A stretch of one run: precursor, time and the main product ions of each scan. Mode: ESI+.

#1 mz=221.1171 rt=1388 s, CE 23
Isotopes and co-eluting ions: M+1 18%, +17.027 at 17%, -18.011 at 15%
| m/z | rel. int. |
|---|---|
| 90.9767 | 28 |
| 121.1203 | 6 |
| 126.1494 | 5 |
| 165.0550 | 7 |
| 217.7859 | 6 |
| 221.1171 | 100 |

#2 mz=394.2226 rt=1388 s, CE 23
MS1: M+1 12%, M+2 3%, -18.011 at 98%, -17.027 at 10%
| m/z | rel. int. |
|---|---|
| 93.9739 | 52 |
| 95.8699 | 57 |
| 228.9671 | 100 |
| 349.3755 | 64 |
| 357.6857 | 63 |
| 366.4442 | 60 |

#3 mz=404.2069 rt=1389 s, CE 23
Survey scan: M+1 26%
| m/z | rel. int. |
|---|---|
| 74.9742 | 97 |
| 129.9299 | 84 |
| 143.9829 | 99 |
| 184.0498 | 89 |
| 184.9480 | 100 |
| 366.8319 | 91 |

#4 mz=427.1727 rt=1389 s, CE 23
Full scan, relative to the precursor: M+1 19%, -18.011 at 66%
| m/z | rel. int. |
|---|---|
| 50.0281 | 13 |
| 70.0875 | 14 |
| 105.9361 | 15 |
| 275.7196 | 14 |
| 427.1725 | 100 |

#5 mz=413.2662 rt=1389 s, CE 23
| m/z | rel. int. |
|---|---|
| 51.0032 | 19 |
| 88.9782 | 27 |
| 144.9664 | 19 |
| 152.0399 | 21 |
| 202.0890 | 38 |
| 413.2660 | 100 |

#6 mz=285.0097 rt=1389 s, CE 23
| m/z | rel. int. |
|---|---|
| 196.1686 | 27 |
| 228.9651 | 100 |

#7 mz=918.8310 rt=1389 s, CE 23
| m/z | rel. int. |
|---|---|
| 187.0369 | 48 |
| 201.1747 | 47 |
| 221.8101 | 49 |
| 228.9610 | 100 |
| 588.0057 | 45 |

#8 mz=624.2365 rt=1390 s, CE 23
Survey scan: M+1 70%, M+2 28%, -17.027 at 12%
| m/z | rel. int. |
|---|---|
| 79.0267 | 83 |
| 269.2638 | 76 |
| 328.7200 | 86 |
| 442.5041 | 87 |
| 511.4185 | 79 |
| 549.9073 | 90 |
| 569.4686 | 100 |

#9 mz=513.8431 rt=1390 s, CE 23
| m/z | rel. int. |
|---|---|
| 56.9376 | 82 |
| 104.9345 | 56 |
| 133.0542 | 65 |
| 202.0657 | 100 |
| 228.9620 | 67 |
| 440.5364 | 62 |
| 471.2171 | 59 |

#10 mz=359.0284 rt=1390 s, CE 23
| m/z | rel. int. |
|---|---|
| 109.0480 | 69 |
| 112.0245 | 75 |
| 147.1827 | 82 |
| 148.0222 | 72 |
| 182.0417 | 100 |
| 202.2502 | 81 |
| 211.1312 | 90 |
| 223.1607 | 80 |
| 228.9659 | 94 |
| 340.3025 | 79 |

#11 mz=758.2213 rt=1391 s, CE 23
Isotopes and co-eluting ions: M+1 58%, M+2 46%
| m/z | rel. int. |
|---|---|
| 149.0452 | 15 |
| 194.0967 | 5 |
| 221.0843 | 14 |
| 225.0429 | 14 |
| 239.0953 | 20 |
| 281.0504 | 33 |
| 295.1035 | 6 |
| 299.0613 | 100 |
| 332.7156 | 5 |
| 341.0190 | 12 |
| 355.0697 | 33 |
| 357.8635 | 5 |
| 359.0281 | 39 |
| 415.0355 | 36 |
| 429.0879 | 69 |
| 503.1063 | 58 |

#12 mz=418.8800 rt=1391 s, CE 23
| m/z | rel. int. |
|---|---|
| 61.0809 | 44 |
| 63.3577 | 40 |
| 101.4839 | 45 |
| 131.7858 | 47 |
| 134.4925 | 45 |
| 153.2794 | 48 |
| 198.4855 | 44 |
| 228.9688 | 100 |
| 232.3188 | 54 |
| 302.4740 | 46 |

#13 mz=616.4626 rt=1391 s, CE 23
| m/z | rel. int. |
|---|---|
| 105.9607 | 69 |
| 138.1458 | 49 |
| 228.9656 | 100 |
| 500.4392 | 63 |

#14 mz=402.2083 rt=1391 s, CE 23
| m/z | rel. int. |
|---|---|
| 53.9863 | 85 |
| 99.0846 | 90 |
| 154.9544 | 74 |
| 158.0839 | 76 |
| 187.8253 | 97 |
| 212.0858 | 100 |

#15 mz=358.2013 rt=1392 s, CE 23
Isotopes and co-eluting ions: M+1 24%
| m/z | rel. int. |
|---|---|
| 60.0324 | 100 |
| 64.0432 | 80 |
| 159.9750 | 75 |
| 188.9740 | 92 |
| 198.8009 | 77 |
| 287.0053 | 82 |
| 289.7492 | 85 |

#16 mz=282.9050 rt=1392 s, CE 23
| m/z | rel. int. |
|---|---|
| 73.0927 | 100 |
| 108.0026 | 82 |
| 138.0501 | 97 |
| 198.0881 | 100 |

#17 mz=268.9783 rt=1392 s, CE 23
| m/z | rel. int. |
|---|---|
| 162.9098 | 67 |
| 163.1050 | 67 |
| 187.1092 | 63 |
| 228.9640 | 100 |

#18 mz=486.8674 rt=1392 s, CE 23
| m/z | rel. int. |
|---|---|
| 80.6659 | 77 |
| 94.1429 | 100 |
| 103.4185 | 85 |
| 142.1227 | 98 |
| 166.3833 | 88 |
| 229.4187 | 90 |
| 334.3514 | 92 |

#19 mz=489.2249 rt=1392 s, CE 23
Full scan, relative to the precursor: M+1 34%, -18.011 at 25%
| m/z | rel. int. |
|---|---|
| 60.9265 | 4 |
| 166.0654 | 4 |
| 228.9627 | 9 |
| 387.0520 | 5 |
| 427.4587 | 4 |
| 489.2251 | 100 |

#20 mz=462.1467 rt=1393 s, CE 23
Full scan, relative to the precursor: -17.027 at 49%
| m/z | rel. int. |
|---|---|
| 69.8802 | 58 |
| 76.0666 | 60 |
| 202.0891 | 100 |
| 228.9705 | 94 |

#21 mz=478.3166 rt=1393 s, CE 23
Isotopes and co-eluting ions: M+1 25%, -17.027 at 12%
| m/z | rel. int. |
|---|---|
| 88.9785 | 100 |
| 98.0775 | 78 |
| 120.9765 | 67 |
| 131.0689 | 81 |
| 194.0388 | 62 |
| 303.0902 | 71 |

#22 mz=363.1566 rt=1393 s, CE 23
| m/z | rel. int. |
|---|---|
| 80.6925 | 18 |
| 81.4311 | 18 |
| 86.8590 | 17 |
| 110.2415 | 18 |
| 120.5429 | 20 |
| 150.3428 | 21 |
| 176.7575 | 18 |
| 359.1352 | 19 |
| 363.1560 | 100 |

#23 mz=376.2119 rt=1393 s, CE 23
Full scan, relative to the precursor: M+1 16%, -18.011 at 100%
| m/z | rel. int. |
|---|---|
| 134.0141 | 49 |
| 228.9581 | 72 |
| 228.9707 | 100 |
| 250.0163 | 49 |

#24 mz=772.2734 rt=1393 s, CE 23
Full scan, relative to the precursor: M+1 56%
| m/z | rel. int. |
|---|---|
| 83.5875 | 63 |
| 94.9224 | 58 |
| 113.6094 | 67 |
| 125.7868 | 58 |
| 159.4652 | 64 |
| 202.0889 | 100 |
| 252.4614 | 64 |
| 284.4330 | 63 |

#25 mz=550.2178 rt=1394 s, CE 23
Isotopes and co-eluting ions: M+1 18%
| m/z | rel. int. |
|---|---|
| 201.2386 | 88 |
| 228.9675 | 98 |
| 286.7894 | 100 |
| 294.1570 | 88 |
| 299.2320 | 97 |

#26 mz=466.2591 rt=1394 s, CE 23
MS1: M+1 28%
| m/z | rel. int. |
|---|---|
| 52.6327 | 24 |
| 52.8810 | 26 |
| 57.7058 | 29 |
| 69.7673 | 32 |
| 71.1353 | 25 |
| 122.7199 | 27 |
| 161.7497 | 25 |
| 184.7190 | 26 |
| 188.5654 | 27 |
| 228.9690 | 100 |
| 254.2190 | 27 |
| 278.4666 | 26 |

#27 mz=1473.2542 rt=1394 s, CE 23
| m/z | rel. int. |
|---|---|
| 310.3494 | 82 |
| 316.6996 | 84 |
| 389.8871 | 83 |
| 624.8996 | 100 |
| 1152.5708 | 86 |

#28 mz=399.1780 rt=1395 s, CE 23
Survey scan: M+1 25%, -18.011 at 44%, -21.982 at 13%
| m/z | rel. int. |
|---|---|
| 165.8997 | 2 |
| 217.1162 | 2 |
| 228.9630 | 8 |
| 399.1776 | 100 |

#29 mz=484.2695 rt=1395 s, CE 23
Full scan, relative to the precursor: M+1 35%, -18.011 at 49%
| m/z | rel. int. |
|---|---|
| 60.7987 | 46 |
| 76.4464 | 42 |
| 86.6950 | 50 |
| 94.3196 | 39 |
| 104.8571 | 36 |
| 111.9900 | 43 |
| 122.5224 | 42 |
| 484.2764 | 100 |

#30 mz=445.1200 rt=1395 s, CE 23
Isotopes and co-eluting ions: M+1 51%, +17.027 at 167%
| m/z | rel. int. |
|---|---|
| 57.0287 | 47 |
| 62.9347 | 58 |
| 74.9737 | 49 |
| 248.1984 | 56 |
| 275.2531 | 58 |
| 359.0287 | 100 |

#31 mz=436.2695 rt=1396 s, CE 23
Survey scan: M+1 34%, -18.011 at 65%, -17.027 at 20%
| m/z | rel. int. |
|---|---|
| 115.9976 | 43 |
| 142.8994 | 42 |
| 146.8518 | 38 |
| 152.8683 | 39 |
| 191.8103 | 44 |
| 208.9960 | 43 |
| 228.9600 | 100 |
| 228.9729 | 89 |
| 233.8235 | 39 |

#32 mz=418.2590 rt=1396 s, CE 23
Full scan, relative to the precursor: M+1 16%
| m/z | rel. int. |
|---|---|
| 65.0462 | 72 |
| 83.0992 | 72 |
| 100.0379 | 85 |
| 124.0809 | 73 |
| 182.1021 | 81 |
| 196.9344 | 81 |
| 228.9649 | 100 |
| 359.6628 | 80 |

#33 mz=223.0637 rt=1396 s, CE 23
| m/z | rel. int. |
|---|---|
| 59.9706 | 17 |
| 68.0493 | 18 |
| 100.1130 | 19 |
| 120.0494 | 19 |
| 125.8487 | 20 |
| 154.9222 | 19 |
| 156.0264 | 19 |
| 200.2210 | 21 |
| 202.0891 | 40 |
| 204.9719 | 20 |
| 218.9815 | 18 |
| 223.0636 | 100 |

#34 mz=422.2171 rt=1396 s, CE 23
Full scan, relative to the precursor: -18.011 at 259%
| m/z | rel. int. |
|---|---|
| 53.0282 | 88 |
| 55.9774 | 77 |
| 68.0069 | 81 |
| 83.9040 | 92 |
| 149.9610 | 83 |
| 228.9645 | 100 |
| 353.3000 | 83 |
| 395.1830 | 81 |

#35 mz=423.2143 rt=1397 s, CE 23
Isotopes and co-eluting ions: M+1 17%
| m/z | rel. int. |
|---|---|
| 118.0373 | 7 |
| 130.1716 | 7 |
| 171.0776 | 6 |
| 220.1984 | 6 |
| 228.9648 | 17 |
| 237.0284 | 6 |
| 384.1650 | 6 |
| 409.3660 | 6 |
| 423.2133 | 100 |

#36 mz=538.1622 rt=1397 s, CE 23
| m/z | rel. int. |
|---|---|
| 143.0368 | 61 |
| 162.8059 | 60 |
| 225.0620 | 54 |
| 228.9648 | 100 |
| 334.2083 | 67 |

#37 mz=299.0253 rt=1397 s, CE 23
| m/z | rel. int. |
|---|---|
| 66.9503 | 30 |
| 68.9240 | 27 |
| 108.9906 | 25 |
| 131.0313 | 26 |
| 157.0720 | 27 |
| 172.0288 | 29 |
| 202.0779 | 100 |
| 203.0842 | 32 |
| 225.1274 | 36 |
| 228.1983 | 26 |

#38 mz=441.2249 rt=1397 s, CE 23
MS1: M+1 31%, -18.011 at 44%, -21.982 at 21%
| m/z | rel. int. |
|---|---|
| 93.0074 | 3 |
| 107.0513 | 4 |
| 124.9051 | 3 |
| 161.9177 | 3 |
| 202.0781 | 15 |
| 203.0822 | 6 |
| 207.9705 | 3 |
| 253.0166 | 3 |
| 441.2247 | 100 |

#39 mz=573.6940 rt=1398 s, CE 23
| m/z | rel. int. |
|---|---|
| 62.8893 | 19 |
| 110.8875 | 20 |
| 120.1583 | 19 |
| 172.0997 | 20 |
| 202.0777 | 100 |
| 203.0807 | 22 |
| 211.0081 | 22 |
| 223.7491 | 19 |
| 349.2484 | 17 |
| 521.3532 | 20 |
| 549.6835 | 17 |

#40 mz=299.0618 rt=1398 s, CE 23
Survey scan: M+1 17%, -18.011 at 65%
| m/z | rel. int. |
|---|---|
| 179.8483 | 19 |
| 202.0782 | 100 |
| 277.1990 | 15 |

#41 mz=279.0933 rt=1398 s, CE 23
| m/z | rel. int. |
|---|---|
| 76.1005 | 5 |
| 78.9938 | 5 |
| 105.0346 | 6 |
| 121.9441 | 6 |
| 162.1819 | 6 |
| 165.1465 | 6 |
| 202.0777 | 27 |
| 219.0055 | 5 |
| 228.9658 | 9 |
| 279.0932 | 100 |

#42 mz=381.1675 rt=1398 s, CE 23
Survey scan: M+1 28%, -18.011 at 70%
| m/z | rel. int. |
|---|---|
| 85.9482 | 5 |
| 129.8623 | 5 |
| 175.1528 | 6 |
| 196.9828 | 5 |
| 198.8237 | 5 |
| 202.0778 | 28 |
| 209.0461 | 5 |
| 222.8637 | 6 |
| 228.9604 | 7 |
| 228.9724 | 7 |
| 245.0382 | 5 |
| 273.8111 | 5 |
| 381.1676 | 100 |

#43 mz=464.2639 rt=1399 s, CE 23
| m/z | rel. int. |
|---|---|
| 107.9612 | 17 |
| 198.9396 | 20 |
| 202.0777 | 100 |
| 219.9733 | 14 |
| 306.6793 | 14 |
| 348.9558 | 17 |
| 359.2781 | 14 |

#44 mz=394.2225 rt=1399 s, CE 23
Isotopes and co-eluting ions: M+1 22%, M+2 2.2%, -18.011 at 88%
| m/z | rel. int. |
|---|---|
| 87.1012 | 14 |
| 139.8867 | 14 |
| 202.0780 | 100 |
| 228.9626 | 25 |

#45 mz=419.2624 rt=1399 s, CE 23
| m/z | rel. int. |
|---|---|
| 107.9988 | 16 |
| 202.0775 | 100 |
| 209.1139 | 18 |
| 228.9647 | 33 |
| 297.0018 | 21 |
| 302.9850 | 20 |

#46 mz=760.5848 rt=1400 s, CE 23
| m/z | rel. int. |
|---|---|
| 95.0051 | 15 |
| 146.0952 | 13 |
| 149.0455 | 16 |
| 184.0732 | 100 |
| 221.0853 | 17 |
| 228.9693 | 23 |
| 239.0948 | 26 |
| 281.0520 | 46 |
| 283.0480 | 15 |
| 299.0619 | 95 |
| 300.0630 | 43 |
| 301.0593 | 42 |
| 355.0704 | 42 |
| 356.0712 | 22 |
| 357.0696 | 30 |
| 359.0281 | 29 |
| 360.0280 | 17 |
| 361.0267 | 19 |
| 415.0355 | 31 |
| 417.0358 | 39 |
| 429.0889 | 33 |
| 431.0877 | 50 |
| 455.0050 | 15 |
| 503.1117 | 14 |
| 504.1108 | 19 |
| 505.1057 | 50 |
| 624.6631 | 15 |
| 760.5800 | 28 |

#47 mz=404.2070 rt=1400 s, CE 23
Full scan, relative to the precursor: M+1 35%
| m/z | rel. int. |
|---|---|
| 78.8977 | 44 |
| 88.9784 | 68 |
| 102.0269 | 47 |
| 202.1338 | 54 |
| 228.9593 | 100 |
| 228.9738 | 78 |
| 250.0183 | 48 |
| 268.8722 | 57 |
| 290.3233 | 46 |
| 304.8206 | 47 |

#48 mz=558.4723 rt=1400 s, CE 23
| m/z | rel. int. |
|---|---|
| 69.8921 | 88 |
| 404.2332 | 85 |
| 462.9747 | 85 |
| 510.9290 | 100 |

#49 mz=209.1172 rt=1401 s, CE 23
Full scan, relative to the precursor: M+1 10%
| m/z | rel. int. |
|---|---|
| 135.0804 | 66 |
| 209.1171 | 100 |

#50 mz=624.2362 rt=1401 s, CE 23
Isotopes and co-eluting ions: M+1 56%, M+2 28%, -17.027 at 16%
| m/z | rel. int. |
|---|---|
| 89.0416 | 91 |
| 114.9880 | 85 |
| 173.0256 | 90 |
| 224.1344 | 83 |
| 235.8463 | 94 |
| 419.2859 | 90 |
| 448.7928 | 100 |
| 464.5526 | 85 |
| 501.7221 | 93 |
| 520.1175 | 87 |

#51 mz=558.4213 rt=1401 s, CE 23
| m/z | rel. int. |
|---|---|
| 63.9468 | 84 |
| 72.0230 | 94 |
| 132.8674 | 100 |
| 133.0591 | 96 |
| 278.7689 | 94 |
| 321.2433 | 86 |

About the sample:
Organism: Homo sapiens
Instrument: Thermo Orbitrap Exploris 240
Material: cultured fibroblast cells
Time: 72 hours post infection
Treatment: mock infection
Strain: HFF-hTERT fibroblasts
Sample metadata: infection status: Uninfected
Dataset: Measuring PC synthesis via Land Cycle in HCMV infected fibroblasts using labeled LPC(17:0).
